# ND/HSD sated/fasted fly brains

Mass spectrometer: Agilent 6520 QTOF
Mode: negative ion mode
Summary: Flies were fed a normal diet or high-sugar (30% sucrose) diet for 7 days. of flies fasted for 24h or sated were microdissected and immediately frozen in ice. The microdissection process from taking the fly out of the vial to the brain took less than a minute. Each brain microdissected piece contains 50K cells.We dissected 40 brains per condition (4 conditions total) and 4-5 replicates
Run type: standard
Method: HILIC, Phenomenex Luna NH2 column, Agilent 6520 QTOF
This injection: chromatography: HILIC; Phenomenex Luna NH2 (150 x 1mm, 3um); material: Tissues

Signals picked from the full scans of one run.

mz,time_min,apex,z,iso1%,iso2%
983.996,31.76,1.3e3,-,-,-
490.801,31.76,8.5e2,-,-,-
165.022,31.76,8.3e2,-,-,-
1042.041,31.76,7.1e2,-,-,-
456.831,31.78,8.6e2,-,-,-
727.991,31.78,6.4e2,-,-,-
311.904,31.80,1.1e3,-,-,-
261.057,31.80,6.5e2,-,-,-
397.864,31.86,9.7e2,-,-,-
165.020,31.86,6.3e2,-,-,-
138.936,31.86,5.4e2,-,-,-
227.203,31.88,6.9e2,-,-,-
372.866,31.88,5.9e2,-,-,-
272.885,31.88,5.6e2,-,-,-
249.025,31.95,9.6e2,-,-,-
605.997,31.95,5.4e2,-,-,-
311.902,32.00,6.9e2,-,-,-
209.933,32.00,5.7e2,-,-,-
137.936,32.00,5.6e2,-,-,-
275.105,32.00,5.2e2,-,-,-
171.138,32.01,8.0e2,-,-,-
293.892,32.03,1.3e3,-,-,-
289.906,32.03,6.2e2,-,-,-
253.018,32.05,8.7e2,-,-,-
194.906,32.05,8.4e2,-,-,-
209.070,32.08,8.4e2,-,-,-
249.020,32.10,9.7e2,-,-,-
1042.045,32.10,7.5e2,-,-,-
247.046,32.11,1.1e3,-,-,-
253.021,32.11,8.0e2,-,-,-
325.019,32.11,6.0e2,-,-,-
968.990,32.11,5.9e2,-,-,-
727.987,32.11,5.3e2,-,-,-
135.970,32.11,5.2e2,-,-,-
293.890,32.13,1.1e3,-,-,-
398.861,32.13,8.9e2,-,-,-
150.938,32.13,6.9e2,-,-,-
139.006,32.13,5.8e2,-,-,-
312.986,32.15,7.8e2,-,-,-
209.936,32.15,5.4e2,-,-,-
